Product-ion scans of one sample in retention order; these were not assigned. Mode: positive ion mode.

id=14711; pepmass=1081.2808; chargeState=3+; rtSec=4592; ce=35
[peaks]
1051.841(15)
1832.108(37)
1899.620(14)
1921.543(15)
1939.051(38)
1943.011(100)
1951.175(20)
1959.109(27)
1973.216(50)
1974.030(42)
1976.847(17)
1978.479(25)
1981.731(26)
1990.187(41)

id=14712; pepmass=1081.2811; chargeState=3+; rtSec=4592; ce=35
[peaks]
1866.283(25)
1892.637(33)
1917.759(55)
1942.531(58)
1968.226(16)
1983.020(17)
1986.269(17)
1987.480(85)
1989.099(100)
1989.788(66)
1991.084(46)
1993.051(41)
1994.070(49)
1998.097(76)

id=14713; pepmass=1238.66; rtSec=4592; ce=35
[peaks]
1136.165(57)
1149.295(52)
1191.044(100)
1216.320(66)
1220.156(48)

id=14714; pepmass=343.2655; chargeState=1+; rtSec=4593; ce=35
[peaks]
325.291(100)

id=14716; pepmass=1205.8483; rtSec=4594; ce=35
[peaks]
1187.379(100)

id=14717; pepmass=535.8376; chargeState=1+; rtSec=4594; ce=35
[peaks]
320.335(22)
407.123(43)
409.258(32)
430.462(12)
494.817(37)
499.970(100)
517.653(63)

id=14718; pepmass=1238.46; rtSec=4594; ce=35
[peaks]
1136.729(21)
1186.444(100)

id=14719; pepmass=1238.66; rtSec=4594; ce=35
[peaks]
913.213(58)
1182.029(42)
1190.995(100)

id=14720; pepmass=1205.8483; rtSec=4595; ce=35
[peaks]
1076.337(25)
1119.161(16)
1154.993(16)
1187.815(100)

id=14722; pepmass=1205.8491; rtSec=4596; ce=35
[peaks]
1081.531(71)
1167.861(100)
1177.444(52)

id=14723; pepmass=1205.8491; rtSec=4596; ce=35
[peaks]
924.460(5)
1020.191(7)
1082.249(6)
1152.727(8)
1158.566(11)
1187.982(100)

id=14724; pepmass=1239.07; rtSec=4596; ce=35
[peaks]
1056.590(20)
1179.226(22)
1220.628(100)

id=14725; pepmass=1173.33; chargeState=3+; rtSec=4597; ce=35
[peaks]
1823.756(17)
1860.947(36)
1912.364(18)
1923.433(34)
1929.382(24)
1943.598(24)
1946.559(51)
1947.272(17)
1951.613(22)
1954.225(21)
1966.955(17)
1970.580(20)
1974.323(100)
1982.092(17)

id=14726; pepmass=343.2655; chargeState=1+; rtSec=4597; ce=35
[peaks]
306.997(6)
325.252(100)

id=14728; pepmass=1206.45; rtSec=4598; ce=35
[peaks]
1008.117(25)
1020.676(28)
1076.369(43)
1083.116(25)
1158.242(27)
1158.866(39)
1182.408(30)
1185.544(39)
1187.980(100)

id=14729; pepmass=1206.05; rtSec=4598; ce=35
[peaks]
1891.872(22)
1920.061(18)
1925.669(7)
1935.608(6)
1936.542(8)
1942.490(10)
1947.334(37)
1948.911(18)
1951.087(38)
1960.187(53)
1966.813(100)
1969.149(12)
1987.821(9)
1993.574(74)

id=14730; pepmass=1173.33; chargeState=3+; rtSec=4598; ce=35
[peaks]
1885.155(12)
1919.999(12)
1928.929(36)
1932.644(15)
1948.113(30)
1957.415(100)
1962.356(13)
1968.600(16)
1978.750(12)
1981.316(39)
1987.183(11)
1990.431(14)
1997.270(15)
1998.574(10)

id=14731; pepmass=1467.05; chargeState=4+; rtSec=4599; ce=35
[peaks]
1763.346(16)
1844.837(43)
1894.686(25)
1895.444(39)
1916.456(30)
1920.942(23)
1929.816(24)
1949.049(57)
1965.308(36)
1975.540(42)
1981.274(82)
1988.050(33)
1991.212(16)
1993.513(100)

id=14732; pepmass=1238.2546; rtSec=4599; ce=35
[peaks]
1018.554(100)
1130.650(43)
1191.043(50)
1214.944(54)

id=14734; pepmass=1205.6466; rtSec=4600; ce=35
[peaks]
952.826(10)
996.402(13)
1041.645(8)
1078.884(10)
1116.668(15)
1184.550(17)
1188.104(100)

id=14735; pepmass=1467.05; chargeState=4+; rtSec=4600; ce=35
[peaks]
1813.082(32)
1914.774(80)
1929.145(24)
1941.745(39)
1947.846(59)
1950.455(100)
1951.766(65)
1957.660(90)
1960.854(38)
1963.405(31)
1964.728(28)
1988.958(40)
1994.416(46)
1997.846(45)

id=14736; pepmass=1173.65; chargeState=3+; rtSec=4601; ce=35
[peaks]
1832.901(3)
1865.631(6)
1920.229(9)
1953.850(5)
1955.614(17)
1963.354(6)
1965.693(11)
1977.867(5)
1978.862(30)
1983.380(21)
1984.911(3)
1987.375(100)
1988.977(20)
1993.393(4)

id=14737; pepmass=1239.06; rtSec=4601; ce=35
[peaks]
1108.369(9)
1187.771(18)
1191.179(22)
1213.536(14)
1220.348(100)

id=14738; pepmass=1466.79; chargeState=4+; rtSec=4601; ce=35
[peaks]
1861.631(15)
1900.675(13)
1928.614(14)
1938.562(22)
1939.297(51)
1946.638(30)
1952.354(39)
1958.734(16)
1964.059(14)
1969.445(34)
1982.577(52)
1991.475(100)
1995.177(35)
1996.774(37)

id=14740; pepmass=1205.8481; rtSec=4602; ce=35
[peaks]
970.564(6)
1044.743(6)
1070.763(8)
1076.027(6)
1082.352(13)
1146.648(5)
1158.600(24)
1182.291(7)
1184.362(18)
1188.061(100)

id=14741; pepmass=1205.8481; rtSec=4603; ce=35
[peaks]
985.986(54)
1165.626(100)

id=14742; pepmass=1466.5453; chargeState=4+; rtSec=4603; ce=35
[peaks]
1761.967(8)
1846.661(10)
1926.584(37)
1929.150(9)
1945.332(19)
1951.342(11)
1952.434(7)
1958.430(14)
1978.298(12)
1985.658(32)
1986.954(7)
1991.966(100)
1994.181(14)
1996.343(25)

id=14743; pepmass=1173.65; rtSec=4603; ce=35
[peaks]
739.676(9)
749.390(17)
886.256(19)
986.724(8)
1005.770(20)
1124.974(23)
1137.189(57)
1143.094(100)

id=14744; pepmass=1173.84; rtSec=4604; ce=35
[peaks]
513.525(17)
966.090(25)
1003.876(10)
1022.160(21)
1028.349(39)
1076.299(70)
1085.065(25)
1089.626(12)
1094.301(62)
1126.201(34)
1137.365(28)
1143.367(62)
1148.964(11)
1155.601(100)

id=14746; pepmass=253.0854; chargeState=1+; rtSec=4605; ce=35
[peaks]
128.961(7)
150.977(100)
151.916(13)
185.214(5)
197.137(7)
199.009(11)
204.959(5)
211.254(6)
217.276(27)
222.967(5)
225.159(5)
234.167(7)
235.170(35)
238.033(19)

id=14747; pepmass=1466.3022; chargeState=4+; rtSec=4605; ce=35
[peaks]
1845.415(14)
1854.684(10)
1897.715(64)
1918.235(28)
1925.691(42)
1956.547(16)
1966.506(55)
1971.762(9)
1972.969(20)
1975.740(18)
1977.009(38)
1978.595(58)
1986.517(18)
1994.147(100)

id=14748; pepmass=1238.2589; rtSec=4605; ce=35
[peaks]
805.771(23)
1095.380(26)
1106.786(22)
1184.070(52)
1191.066(100)
1216.973(35)

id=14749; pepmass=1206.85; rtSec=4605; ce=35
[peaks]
983.398(6)
990.274(6)
1095.642(7)
1158.783(11)
1178.619(6)
1181.895(10)
1182.626(14)
1184.635(24)
1188.268(100)
1189.235(8)

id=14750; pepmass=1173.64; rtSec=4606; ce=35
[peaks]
450.183(17)
520.102(26)
693.306(13)
711.968(21)
961.082(57)
1058.543(17)
1076.235(39)
1076.866(18)
1090.072(13)
1094.033(100)
1136.458(29)
1137.750(12)
1143.292(36)
1152.686(12)

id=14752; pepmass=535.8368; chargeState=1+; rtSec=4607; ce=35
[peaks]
244.475(52)
396.168(100)

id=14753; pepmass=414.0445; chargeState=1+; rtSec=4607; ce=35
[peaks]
294.051(17)
324.028(100)
377.767(3)
395.459(9)
396.136(8)

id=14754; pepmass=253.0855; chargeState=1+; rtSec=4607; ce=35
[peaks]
128.969(26)
150.941(97)
152.066(8)
169.192(12)
172.082(9)
185.065(9)
192.797(22)
199.000(8)
211.231(18)
217.004(30)
225.221(56)
235.125(100)
238.067(37)
244.226(8)

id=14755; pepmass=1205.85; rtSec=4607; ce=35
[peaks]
944.925(100)
1187.295(79)

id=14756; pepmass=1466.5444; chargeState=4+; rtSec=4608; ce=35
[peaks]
1765.750(12)
1869.900(13)
1927.786(15)
1936.290(23)
1953.278(21)
1958.165(48)
1960.607(29)
1970.842(87)
1975.716(100)
1981.155(28)
1981.986(14)
1985.743(22)
1989.227(24)
1996.132(22)

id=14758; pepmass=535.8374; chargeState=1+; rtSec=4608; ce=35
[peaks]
271.128(80)
373.171(100)
381.320(61)
385.704(67)
442.116(43)
445.396(71)
451.219(55)
455.418(68)
461.403(31)
468.695(87)
475.454(96)
498.554(55)
517.086(71)
518.174(52)

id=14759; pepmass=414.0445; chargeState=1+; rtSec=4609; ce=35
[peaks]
241.046(4)
242.925(4)
257.268(6)
269.802(4)
291.242(7)
294.057(14)
299.086(5)
301.230(5)
319.248(7)
324.025(100)
350.025(3)
353.279(4)
395.339(44)
396.316(18)

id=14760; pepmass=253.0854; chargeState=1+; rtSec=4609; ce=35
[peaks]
92.862(11)
102.933(6)
130.885(6)
137.037(5)
151.062(100)
151.973(7)
164.861(7)
178.958(13)
199.160(14)
217.031(19)
232.067(15)
235.162(88)
238.035(25)
239.109(7)

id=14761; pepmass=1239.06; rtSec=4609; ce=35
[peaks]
1035.116(55)
1125.580(40)
1191.064(79)
1211.843(42)
1213.460(100)
1220.825(96)

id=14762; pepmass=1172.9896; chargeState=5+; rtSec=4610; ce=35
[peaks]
1126.167(11)
1152.054(10)
1771.360(18)
1874.329(12)
1877.179(10)
1896.706(34)
1918.560(14)
1930.672(65)
1958.058(15)
1966.832(15)
1970.652(44)
1983.242(38)
1990.783(100)
1992.574(30)

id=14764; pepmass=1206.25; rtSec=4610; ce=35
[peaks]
1041.624(25)
1064.232(21)
1158.653(33)
1187.994(100)

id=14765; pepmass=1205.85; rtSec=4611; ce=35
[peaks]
960.932(100)
1171.528(80)

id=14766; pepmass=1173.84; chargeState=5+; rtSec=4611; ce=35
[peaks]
1875.927(18)
1888.294(10)
1891.065(16)
1897.505(47)
1922.722(20)
1932.045(19)
1935.731(100)
1946.937(31)
1965.267(62)
1969.783(41)
1975.184(25)
1985.413(81)
1988.008(11)
1991.669(21)

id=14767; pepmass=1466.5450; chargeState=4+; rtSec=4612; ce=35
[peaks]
1823.675(23)
1859.123(5)
1932.125(6)
1939.420(100)
1941.341(6)
1945.273(25)
1949.383(7)
1955.842(7)
1958.218(36)
1986.984(11)
1991.335(10)
1992.176(5)
1993.325(7)
1997.591(23)

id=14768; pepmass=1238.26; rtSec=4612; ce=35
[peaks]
1808.962(68)
1864.917(7)
1889.437(100)
1937.781(11)
1943.353(9)
1952.783(10)
1962.414(34)
1965.138(8)
1966.766(27)
1986.543(83)
1987.520(14)
1995.474(16)
1997.375(10)
1999.901(25)

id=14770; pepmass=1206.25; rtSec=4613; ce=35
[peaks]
1116.030(50)
1187.792(100)

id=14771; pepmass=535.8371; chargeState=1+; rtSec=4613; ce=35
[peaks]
242.091(18)
377.843(32)
418.992(16)
445.104(100)
447.664(26)
455.300(89)
491.475(14)
506.047(49)
517.517(22)

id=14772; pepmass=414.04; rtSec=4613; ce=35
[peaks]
226.974(4)
241.143(3)
255.012(4)
257.001(3)
265.222(6)
269.128(5)
294.186(11)
299.177(3)
301.220(5)
324.003(100)
339.819(4)
368.046(4)
395.404(42)
396.347(17)

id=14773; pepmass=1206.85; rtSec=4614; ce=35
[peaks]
918.597(11)
1072.004(9)
1076.417(25)
1082.837(23)
1083.788(13)
1159.073(35)
1182.378(12)
1184.766(44)
1188.397(100)

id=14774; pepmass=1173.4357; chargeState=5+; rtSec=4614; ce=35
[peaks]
1155.598(30)
1307.617(20)
1407.569(32)
1891.025(79)
1935.577(13)
1949.962(57)
1956.151(24)
1961.535(100)
1965.333(24)
1975.133(23)
1981.428(47)
1985.603(16)
1990.899(16)
1996.917(14)

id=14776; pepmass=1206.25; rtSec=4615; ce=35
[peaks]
1000.817(46)
1182.604(100)
1184.776(64)

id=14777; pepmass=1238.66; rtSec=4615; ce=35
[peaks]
875.833(80)
1220.414(100)

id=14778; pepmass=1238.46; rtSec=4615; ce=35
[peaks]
1873.571(13)
1895.181(6)
1946.364(7)
1947.447(19)
1949.124(8)
1952.347(21)
1957.252(51)
1967.935(5)
1979.645(22)
1988.544(19)
1990.505(100)
1991.572(12)
1992.325(10)
1994.884(6)

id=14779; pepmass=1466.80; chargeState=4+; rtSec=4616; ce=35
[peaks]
1759.516(39)
1811.411(11)
1865.411(18)
1916.276(11)
1922.889(23)
1924.778(15)
1929.812(64)
1939.779(100)
1948.035(56)
1959.513(35)
1967.936(49)
1983.136(37)
1986.676(81)
1992.348(93)

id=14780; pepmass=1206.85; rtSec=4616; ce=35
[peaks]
990.685(13)
1008.561(28)
1064.812(21)
1082.838(12)
1155.256(13)
1182.872(19)
1184.708(12)
1188.391(100)
1189.691(15)

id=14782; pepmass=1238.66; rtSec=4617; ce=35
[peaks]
1130.251(100)

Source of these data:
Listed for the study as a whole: food metagenome, blank sample
Instrument: LTQ-FT (Thermo Fisher Scientific)
Sample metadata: food: Honey; organism: food metagenome
Project: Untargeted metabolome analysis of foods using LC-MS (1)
